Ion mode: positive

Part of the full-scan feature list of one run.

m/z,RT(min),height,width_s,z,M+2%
229.155,1.48,5.6e3,4,-,-
621.116,1.48,3.2e3,4,-,-
159.028,1.49,1.8e4,7,-,-
357.077,1.49,3.1e3,10,-,-
285.101,1.52,1.8e4,3,-,-
198.940,1.52,1.8e4,2,-,-
77.037,1.52,1.7e4,2,-,-
188.918,1.52,1.4e4,2,-,-
163.026,1.52,1.3e4,1,-,-
100.111,1.52,1.2e4,1,-,-
231.907,1.52,1.2e4,46,-,-
280.096,1.52,1.2e4,3,-,-
86.957,1.52,1.1e4,2,-,-
151.034,1.52,1.1e4,23,-,-
350.832,1.52,1.0e4,2,-,-
428.003,1.52,4.2e3,1,-,-
275.983,1.52,3.5e3,4,-,-
126.993,1.53,4.6e3,6,-,-
307.905,1.53,3.6e3,13,-,-
132.902,1.54,3.6e3,194,-,-
185.114,1.55,5.4e3,3,-,-
185.561,1.55,3.5e3,20,-,-
220.166,1.56,3.2e3,12,-,-
146.974,1.57,3.5e3,6,-,-
255.010,1.57,3.4e3,4,-,-
255.942,1.57,7.5e3,5,-,-
245.099,1.57,5.2e3,6,1,-
137.970,1.58,3.6e3,19,-,-
236.995,1.58,4.4e3,5,-,-
130.015,1.59,4.1e3,10,-,-
129.979,1.59,4.1e3,5,-,-
195.965,1.60,4.8e3,3,-,-
279.092,1.60,6.6e3,6,-,-
325.917,1.62,3.1e3,8,-,-
218.974,1.64,5.0e3,2,-,-
357.074,1.64,3.4e3,6,-,-
216.086,1.64,3.3e3,15,-,-
255.945,1.66,8.0e3,2,-,-
146.976,1.67,3.4e3,9,-,-
159.969,1.68,9.8e3,77,-,-
